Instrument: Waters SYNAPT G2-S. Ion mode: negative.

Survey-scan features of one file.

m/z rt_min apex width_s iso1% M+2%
549.169 0.69 1.5e3 4 - -
113.024 0.69 1.2e3 8 - -
126.020 0.69 9.4e2 3 - -
240.019 0.69 9.4e2 3 - -
355.089 0.69 6.1e2 7 - -
203.067 0.69 5.9e2 5 - -
273.029 0.71 5.1e3 4 - -
111.019 0.71 2.7e3 4 - -
119.035 0.71 1.5e3 9 - -
263.072 0.71 8.8e2 5 - -
628.179 0.71 8.4e2 4 - -
211.001 0.71 6.9e2 6 - -
289.069 0.71 6.8e2 4 - -
876.313 0.71 6.4e2 6 - -
159.030 0.72 5.6e3 5 - -
158.046 0.72 5.4e3 4 - -
670.190 0.72 4.0e3 3 - -
146.046 0.72 2.6e3 5 - -
337.078 0.72 2.3e3 7 - -
106.980 0.72 2.3e3 5 - -
254.035 0.72 2.1e3 8 - -
241.980 0.72 1.6e3 6 - -
969.306 0.72 1.5e3 3 - -
249.062 0.72 1.4e3 5 - -
212.023 0.72 1.2e3 8 - -
291.066 0.72 1.0e3 5 - -
339.094 0.72 9.6e2 3 - -
141.019 0.72 9.3e2 5 - -
194.997 0.72 8.3e2 4 - -
116.035 0.72 8.0e2 5 - -
243.019 0.72 8.0e2 7 - -
284.045 0.72 6.2e2 4 - -
100.040 0.72 5.4e2 5 - -
275.039 0.72 5.3e2 7 - -
188.056 0.74 4.1e3 6 - -
322.046 0.74 2.2e3 5 - -
311.038 0.74 1.9e3 4 - -
115.040 0.74 1.9e3 4 - -
313.068 0.74 1.3e3 4 - -
246.005 0.74 1.1e3 4 - -
163.061 0.74 1.1e3 8 - -
142.050 0.74 9.5e2 7 - -
157.014 0.74 9.4e2 6 - -
144.067 0.74 8.9e2 6 - -
307.068 0.74 8.0e2 6 - -
339.034 0.74 6.8e2 8 - -
125.010 0.74 4.7e2 9 - -
127.039 0.74 3.8e2 6 - -
252.054 0.77 1.9e3 6 - -
425.051 0.77 1.6e3 4 - -
145.062 0.77 1.5e3 5 - -
127.051 0.77 1.4e3 4 - -
268.049 0.77 8.2e2 4 - -
435.959 0.79 5.2e3 4 17 -
442.985 0.79 3.6e3 5 17 -
235.041 0.79 2.5e3 8 - -
191.393 0.79 1.3e3 9 - -
191.383 0.79 1.1e3 8 - -
111.212 0.79 9.4e2 3 - -
152.986 0.79 7.9e2 10 - -
301.973 0.79 7.0e2 4 - -
613.024 0.79 5.4e2 4 - -
245.030 0.79 5.1e2 8 - -
391.970 0.79 4.6e2 4 - -
635.013 0.80 1.8e3 4 - -
1181.351 0.80 1.7e3 4 46 -
191.355 0.80 1.3e3 4 - -
423.004 0.80 1.1e3 5 - -
111.247 0.80 1.0e3 5 - -
331.126 0.80 1.0e3 3 - -
473.915 0.80 9.0e2 4 - -
191.443 0.80 8.4e2 4 - -
191.369 0.80 8.3e2 4 - -
597.043 0.80 5.2e2 4 - -
191.329 0.80 4.8e2 5 - -
458.959 0.82 2.4e3 5 12 16
427.011 0.82 1.7e3 5 - -
208.029 0.82 1.6e3 10 - -
695.192 0.82 1.4e3 4 - -
650.987 0.82 1.3e3 4 - -
391.034 0.82 8.7e2 5 - -
457.941 0.82 5.0e2 4 - -
332.952 0.82 4.1e2 5 - -
672.967 0.82 3.7e2 4 - -
489.073 0.84 2.4e3 5 - -
103.040 0.84 2.1e3 4 - -
601.133 0.84 1.2e3 3 - -
348.087 0.84 1.1e3 3 - -
303.962 0.84 5.0e2 5 - -
506.051 0.84 3.8e2 6 - -
260.971 0.84 3.7e2 11 - -
428.044 0.85 5.0e3 4 - -
271.057 0.85 2.3e3 4 - -
290.088 0.85 1.8e3 6 - -
200.056 0.85 1.0e3 5 - -
236.061 0.85 5.5e2 8 - -
355.035 0.85 3.1e2 5 - -
163.024 0.85 3.0e2 4 - -
187.072 0.87 3.1e3 4 - -
127.040 0.87 3.1e3 5 - -
